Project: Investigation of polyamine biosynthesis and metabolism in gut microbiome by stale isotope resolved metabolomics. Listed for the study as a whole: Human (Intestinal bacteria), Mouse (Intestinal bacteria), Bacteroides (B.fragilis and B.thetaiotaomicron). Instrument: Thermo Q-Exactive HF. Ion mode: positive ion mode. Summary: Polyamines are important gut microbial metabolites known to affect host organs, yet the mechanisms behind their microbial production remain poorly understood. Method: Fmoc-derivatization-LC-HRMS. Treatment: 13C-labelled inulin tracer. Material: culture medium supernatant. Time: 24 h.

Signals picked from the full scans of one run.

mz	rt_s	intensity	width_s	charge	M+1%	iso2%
214.105	53	1.3e6	4	1	9	-
205.068	53	1.2e6	8	-	-	-
216.120	53	1.1e6	5	-	-	-
132.075	53	7.7e5	5	-	-	-
216.922	53	7.1e5	9	-	-	-
471.939	53	6.9e5	3	-	-	-
675.901	53	5.1e5	3	-	-	-
743.889	53	5.0e5	3	-	-	-
267.978	53	1.6e6	3	-	-	-
335.965	53	9.4e5	3	-	-	-
192.123	53	8.8e5	5	-	-	-
403.952	53	7.7e5	3	-	-	-
539.927	53	6.1e5	3	-	-	-
243.941	53	5.2e5	6	-	-	-
607.914	53	5.0e5	3	-	-	-
196.961	53	4.9e5	4	-	-	-
199.990	54	1.0e6	3	-	-	-
297.988	54	9.6e5	3	-	-	-
771.884	54	7.8e5	2	1	19	-
194.138	54	7.5e5	5	1	15	-
135.117	54	6.6e5	2	-	-	-
839.873	54	5.8e5	2	-	-	-
88.113	54	5.7e5	29	-	-	-
202.180	54	5.3e5	6	-	-	-
162.013	54	2.9e6	4	1	5	-
499.934	54	2.8e6	2	1	10	-
431.947	54	2.6e6	3	1	9	-
178.008	54	2.4e6	3	1	5	-
635.909	54	1.1e6	3	-	-	-
703.896	54	8.6e5	2	1	19	-
189.073	54	8.1e5	6	-	-	-
567.922	54	1.4e6	2	1	13	-
156.998	54	7.8e5	3	-	-	-
101.003	54	5.7e5	7	-	-	-
363.960	55	2.2e6	3	1	8	-
114.091	55	1.6e6	3	-	-	-
159.990	55	5.8e5	4	-	-	-
500.969	55	1.7e6	2	1	13	-
81.070	55	1.7e6	3	-	-	-
568.956	55	1.2e6	3	1	13	-
636.943	55	6.9e5	2	-	-	-
367.009	55	5.0e5	3	-	-	-
432.981	55	2.6e6	3	1	12	-
135.117	55	1.1e6	2	-	-	-
637.977	55	8.5e5	3	1	18	-
136.021	56	1.9e6	3	1	8	-
705.964	56	6.0e5	2	1	18	-
121.065	56	5.6e5	9	-	-	-
569.990	56	1.4e6	4	1	10	-
315.017	56	1.4e6	4	1	12	-
502.003	56	9.1e5	3	1	18	-
452.026	56	7.6e5	4	1	15	-
149.096	56	4.8e5	42	-	-	-
156.027	57	1.2e6	6	-	-	-
130.123	57	7.6e5	6	-	-	-
639.011	57	6.7e5	3	1	24	-
776.019	57	4.7e5	4	1	28	-
114.091	57	1.9e6	2	-	-	-
140.032	57	3.1e6	9	-	-	-
135.117	57	1.1e6	2	-	-	-
87.044	57	6.2e5	8	-	-	-
136.021	58	1.9e6	3	-	-	-
115.041	58	9.0e5	2	-	-	-
137.132	58	8.9e5	5	-	-	-
173.024	58	7.9e5	5	-	-	-
137.060	58	4.8e5	8	-	-	-
81.070	58	2.2e6	2	-	-	-
116.080	58	4.9e5	5	-	-	-
166.072	59	2.4e6	7	-	-	-
110.060	59	1.5e6	5	1	9	-
135.117	59	1.2e6	2	-	-	-
299.022	59	1.0e6	9	-	-	-
211.119	59	6.8e5	6	-	-	-
79.022	59	1.0e6	8	-	-	-
436.032	59	7.9e5	8	-	-	-
87.045	59	6.1e5	3	-	-	-
102.128	60	2.5e6	8	1	7	-
81.070	60	2.2e6	5	-	-	-
137.132	60	8.9e5	3	-	-	-
981.017	60	5.0e5	7	-	-	-
136.021	60	1.9e6	2	-	-	-
115.041	60	1.7e6	2	-	-	-
129.066	60	1.3e6	7	-	-	-
85.065	60	9.8e5	20	1	9	-
100.040	60	1.4e6	8	1	5	-
227.024	60	8.0e5	13	-	-	-
113.035	61	2.6e6	4	-	-	-
115.050	61	1.6e6	4	-	-	-
115.112	61	1.2e6	9	-	-	-
167.076	61	6.5e5	6	-	-	-
97.065	61	5.5e5	42	-	-	-
114.091	61	2.1e6	2	-	-	-
204.008	61	9.9e5	13	-	-	-
844.007	61	1.4e6	8	1	15	-
80.050	61	1.4e6	11	-	-	-
706.998	61	1.4e6	9	1	21	-
846.046	61	6.2e5	9	-	-	-
199.029	61	6.0e5	13	-	-	-
130.123	62	8.4e5	8	-	-	-
115.041	62	2.2e6	4	-	-	-
117.057	62	1.1e6	7	-	-	-
95.086	62	6.9e5	61	-	-	-
845.042	62	2.3e6	9	-	-	-
136.021	62	2.1e6	2	-	-	-
115.050	62	2.1e6	5	-	-	-
116.045	63	8.0e5	7	-	-	-
159.008	63	6.7e5	10	-	-	-
159.992	63	5.7e5	3	-	-	-
255.977	63	4.9e5	12	-	-	-
557.990	63	2.6e6	6	1	21	-
529.036	63	2.5e6	6	1	20	-
412.033	63	1.9e6	10	1	16	-
158.154	63	1.3e6	5	-	-	-
175.972	63	8.0e5	11	-	-	-
159.991	63	7.4e5	8	-	-	-
123.055	63	6.5e5	5	-	-	-
128.072	63	5.5e5	3	-	-	-
121.065	63	5.3e5	2	-	-	-
460.015	63	5.0e5	7	-	-	-
208.118	64	2.1e6	5	-	-	-
136.021	64	2.0e6	8	-	-	-
139.112	64	1.7e6	47	-	-	-
210.980	64	1.1e6	11	-	-	-
392.027	64	1.1e6	5	1	16	-
170.081	64	4.8e5	5	-	-	-
135.117	64	1.5e6	16	-	-	-
275.025	64	9.1e5	10	-	-	-
123.044	64	5.5e5	52	-	-	-
273.029	65	2.3e6	8	-	-	-
317.999	65	5.2e5	4	-	-	-
394.109	65	1.9e6	4	1	16	-
301.983	65	1.7e6	7	1	11	-
159.008	65	1.3e6	4	1	9	-
283.972	65	1.2e6	7	-	-	-
420.981	65	1.1e6	6	1	13	-
324.998	65	9.0e5	5	-	-	-
180.990	65	7.9e5	4	-	-	-
370.045	65	7.0e5	5	-	-	-
227.982	65	5.7e5	13	-	-	-
255.019	65	2.6e6	8	-	-	-
281.051	65	1.4e6	408	-	-	-
206.102	65	8.4e5	5	1	11	-
97.102	65	7.3e5	41	-	-	-
236.116	65	7.0e5	4	-	-	-
137.027	65	7.0e5	3	-	-	-
127.112	66	8.2e5	71	-	-	-
606.032	66	7.4e5	3	1	27	-
332.015	66	2.9e6	3	1	17	8
469.023	66	2.3e6	3	1	18	-
81.070	66	2.3e6	7	-	-	-
185.165	66	5.9e5	5	-	-	-
175.031	66	5.6e5	2	-	-	-
236.058	66	4.9e5	5	-	-	-
121.101	66	1.1e6	19	-	-	-
129.127	66	9.5e5	74	-	-	-
310.033	67	2.6e6	4	1	13	-
564.044	67	7.5e5	3	1	22	-
213.106	67	7.1e5	4	-	-	-
137.046	67	6.9e5	5	-	-	-
237.134	67	6.6e5	4	-	-	-
345.041	67	2.3e6	3	1	23	10
371.092	67	1.7e6	3	-	-	-
367.023	67	1.2e6	3	1	20	-
121.065	67	8.4e5	9	-	-	-
165.063	67	5.5e5	4	-	-	-
126.055	67	5.1e5	5	-	-	-
272.056	67	5.1e5	4	-	-	-
504.032	67	5.0e5	3	-	-	-
250.074	68	2.0e6	4	1	14	-
186.185	68	1.1e6	5	1	12	-
269.106	68	9.8e5	4	-	-	-
125.071	68	8.8e5	5	-	-	-
160.108	68	7.4e5	4	-	-	-
136.042	68	7.2e5	4	-	-	-
89.071	68	5.8e5	4	-	-	-
407.135	68	5.7e5	4	1	22	-
146.027	68	5.1e5	4	-	-	-
165.102	68	5.0e5	4	-	-	-
251.150	68	2.4e6	4	1	11	-
143.081	68	1.7e6	4	1	8	-
176.034	68	1.5e6	5	-	-	-
132.102	68	1.4e6	4	-	-	-
212.074	68	8.9e5	4	-	-	-
301.129	68	8.7e5	4	-	-	-
83.086	68	8.4e5	18	-	-	-
86.097	68	7.4e5	4	-	-	-
137.060	68	6.3e5	14	-	-	-
105.037	68	5.7e5	4	-	-	-
167.082	68	5.7e5	4	-	-	-
230.175	68	5.6e5	5	-	-	-
177.037	68	5.5e5	4	-	-	-
102.103	68	1.2e6	4	-	-	-
323.059	68	1.1e6	3	-	-	-
384.119	68	6.7e5	3	-	-	-
153.102	68	6.5e5	5	-	-	-
165.125	68	6.4e5	4	-	-	-
198.112	68	5.8e5	4	-	-	-
241.061	68	4.9e5	4	-	-	-
87.045	69	2.7e6	5	1	6	-
373.097	69	6.1e5	341	-	-	-
140.068	69	5.9e5	5	-	-	-
137.107	69	1.4e6	5	-	-	-
122.096	69	1.2e6	4	-	-	-
130.123	69	7.8e5	3	-	-	-
181.133	69	6.3e5	5	-	-	-
148.060	70	2.8e6	4	-	-	-
151.123	70	2.3e6	4	1	9	-
80.050	70	1.2e6	8	-	-	-
256.176	70	8.6e5	5	-	-	-
157.097	70	5.5e5	6	-	-	-
114.091	70	2.5e6	8	-	-	-
173.078	70	1.4e6	4	-	-	-
130.154	70	5.0e5	6	-	-	-
162.998	70	1.4e6	4	-	-	-
179.079	70	1.2e6	4	-	-	-
130.060	70	6.7e5	4	-	-	-
138.091	70	5.1e5	4	-	-	-
101.024	71	2.3e6	5	-	-	-
108.042	71	1.6e6	3	-	-	-
217.010	71	9.4e5	4	-	-	-
129.057	71	4.7e5	5	-	-	-
129.066	71	1.6e6	1	-	-	-
192.024	71	5.0e5	4	-	-	-
243.183	71	1.2e6	5	2	33	-
250.128	71	1.1e6	4	1	10	-
131.072	71	8.1e5	2	-	-	-
226.118	71	6.6e5	6	-	-	-
141.066	71	5.4e5	4	-	-	-
187.107	72	1.2e6	5	-	-	-
247.115	72	1.5e6	4	1	11	-
301.058	72	6.5e5	344	-	-	-
209.092	72	4.9e5	5	-	-	-
248.100	72	1.3e6	5	1	12	-
531.264	72	8.6e5	3	1	27	-
130.123	72	7.3e5	2	-	-	-
109.101	72	6.8e5	24	-	-	-
127.050	73	1.3e6	7	-	-	-
100.040	73	1.1e6	1	-	-	-
132.076	73	1.1e6	3	-	-	-
130.069	73	9.3e5	5	-	-	-
129.066	73	2.6e6	4	-	-	-
131.072	73	1.1e6	3	-	-	-
81.070	73	2.3e6	3	-	-	-
128.951	73	1.2e6	8	-	-	-
114.091	74	2.3e6	4	-	-	-
130.123	74	7.9e5	7	-	-	-
175.135	74	6.8e5	5	-	-	-
169.133	74	5.7e5	5	-	-	-
87.044	74	1.4e6	2	-	-	-
169.058	74	1.6e6	5	1	8	-
177.142	74	1.0e6	5	-	-	-
195.110	74	6.1e5	5	-	-	-
136.021	75	2.0e6	2	-	-	-
173.128	75	1.2e6	5	1	11	-
199.123	75	7.3e5	5	-	-	-
245.095	75	1.4e6	9	1	12	6
201.123	76	2.2e6	5	1	9	-
87.045	76	1.8e6	4	1	5	-
181.097	76	1.3e6	6	-	-	-
85.065	76	9.7e5	4	-	-	-
167.056	76	7.4e5	7	1	16	-
214.118	76	1.7e6	5	1	8	-
236.100	76	1.5e6	6	-	-	-
197.092	76	1.5e6	5	1	12	6
292.129	76	1.3e6	7	1	15	-
275.102	76	4.7e5	5	1	21	-
114.091	76	2.5e6	3	-	-	-
267.077	76	2.4e6	11	-	-	-
145.122	76	5.4e5	82	-	-	-
219.079	77	1.4e6	5	1	10	6
149.045	77	7.1e5	27	-	-	-
187.144	77	1.4e6	9	1	10	-
171.076	77	1.1e6	5	-	-	-
121.101	77	1.0e6	20	-	-	-
114.091	78	2.4e6	3	-	-	-
250.074	78	7.0e5	6	1	16	-
173.038	78	6.1e5	5	-	-	-
136.021	78	2.1e6	4	-	-	-
251.102	78	7.3e5	7	1	17	-
116.053	79	2.0e6	84	-	-	-
187.108	79	1.7e6	5	1	8	-
109.101	79	6.0e5	16	1	15	-
116.017	79	5.1e5	11	-	-	-
135.117	79	1.4e6	5	-	-	-
243.082	79	5.1e5	4	-	-	-
80.050	80	1.3e6	11	-	-	-
174.149	80	6.6e5	5	1	12	-
130.154	80	4.8e5	12	-	-	-
136.021	80	1.9e6	3	-	-	-
206.063	81	1.0e6	5	1	13	-
191.079	81	8.7e5	5	1	10	-
130.123	81	8.3e5	2	-	-	-
158.964	81	7.8e5	8	-	-	-
91.039	82	1.9e6	33	-	-	-
81.070	82	1.9e6	3	-	-	-
215.175	82	1.3e6	5	1	12	-
314.111	82	1.0e6	11	-	-	-
265.118	82	6.8e5	7	1	17	-
255.077	82	6.1e5	4	-	-	-
170.094	82	5.0e5	5	-	-	-
185.128	82	1.0e6	4	-	-	-
166.086	82	7.7e5	5	1	13	-
233.095	82	1.2e6	5	1	9	-
102.092	82	8.3e5	70	-	-	-
120.081	83	7.5e5	5	1	11	-
268.072	83	5.7e5	6	-	-	-
122.027	83	5.3e5	5	-	-	-
214.032	83	4.8e5	4	-	-	-
221.092	83	2.3e6	6	1	15	-
135.117	83	1.4e6	3	-	-	-
85.065	83	1.1e6	92	-	-	-
130.966	84	7.1e5	19	-	-	-
107.053	84	1.5e6	5	1	7	-
130.008	84	9.2e5	20	-	-	-
87.081	84	8.7e5	39	-	-	-
106.992	84	5.9e5	25	-	-	-
243.183	84	2.2e6	6	2	32	-
80.050	84	1.2e6	4	-	-	-
246.090	84	5.5e5	6	-	-	-
81.070	85	2.4e6	4	-	-	-
195.123	85	1.0e6	5	-	-	-
235.069	85	6.6e5	6	-	-	-
186.185	85	6.3e5	5	1	20	-
213.087	86	1.8e6	6	-	-	-
217.104	86	1.6e6	5	1	10	-
88.076	86	1.5e6	9	1	5	-
102.128	86	1.3e6	4	-	-	-
286.072	86	7.5e5	5	-	-	-
229.104	86	5.5e5	6	-	-	-
240.180	86	5.1e5	4	-	-	-
178.053	86	4.8e5	5	-	-	-
113.964	86	4.8e5	191	-	-	-
302.196	87	3.0e6	5	1	16	-
201.123	87	1.3e6	6	1	11	-
227.102	87	5.3e5	5	-	-	-
114.091	87	2.6e6	36	-	-	-
81.070	87	2.5e6	5	-	-	-
112.076	87	1.2e6	5	1	8	-
171.076	88	1.1e6	6	1	9	-
136.021	88	2.0e6	9	-	-	-
219.079	88	1.4e6	5	-	-	-
80.050	88	1.3e6	3	-	-	-
130.123	88	7.7e5	3	-	-	-
130.154	88	5.2e5	4	-	-	-
125.071	88	1.3e6	6	1	9	-
105.037	88	5.6e5	5	-	-	-
151.123	89	2.9e6	5	1	10	-
205.010	89	1.1e6	5	1	7	10
137.060	89	6.0e5	13	-	-	-
183.033	89	5.6e5	7	-	-	-
80.050	89	1.3e6	1	-	-	-
130.050	89	8.6e5	5	-	-	-
149.045	89	6.3e5	6	-	-	-
135.075	90	1.0e6	2	1	10	-
122.058	90	2.1e6	5	1	7	-
170.042	90	7.8e5	6	-	-	-
233.103	90	7.4e5	6	1	16	-
101.079	90	2.3e6	5	1	7	5
102.128	91	1.3e6	8	-	-	-
105.093	91	9.8e5	5	-	-	-
285.134	91	9.5e5	5	1	18	-
149.977	91	6.2e5	42	-	-	-
135.075	92	1.3e6	3	1	11	-
149.045	92	6.0e5	2	-	-	-
235.107	92	2.1e6	7	-	-	-
81.070	92	2.3e6	8	-	-	-
130.966	92	7.3e5	6	-	-	-
130.065	92	6.9e5	5	-	-	-
130.008	93	9.2e5	4	-	-	-
130.123	93	7.1e5	2	-	-	-
221.169	93	6.8e5	6	-	-	-
137.060	93	5.9e5	6	-	-	-
80.050	93	1.2e6	5	-	-	-
136.021	94	1.9e6	10	-	-	-
128.143	94	1.1e6	5	1	12	-
120.024	94	1.0e6	47	-	-	-
130.154	94	4.8e5	4	-	-	-
91.039	95	1.9e6	6	-	-	-
135.117	95	1.4e6	2	-	-	-
149.045	95	6.2e5	5	-	-	-
130.123	96	7.1e5	3	-	-	-
270.192	96	1.2e6	6	1	13	-
167.081	96	1.5e6	6	1	9	-
81.070	97	2.3e6	2	-	-	-
135.117	97	1.4e6	3	-	-	-
128.951	97	1.2e6	10	-	-	-
121.101	97	9.6e5	5	-	-	-
171.113	97	1.1e6	6	1	9	-
130.008	97	8.9e5	2	-	-	-
137.060	97	6.2e5	9	-	-	-
149.045	97	5.7e5	2	-	-	-
152.070	98	1.1e6	7	1	11	-
102.128	98	1.2e6	15	-	-	-
130.966	98	7.0e5	24	-	-	-
101.096	98	1.6e6	7	-	-	-
80.050	98	1.3e6	17	-	-	-
233.095	99	5.9e5	9	-	-	-
130.123	99	7.2e5	3	-	-	-
106.992	99	5.3e5	8	-	-	-
79.055	99	2.1e6	39	-	-	-
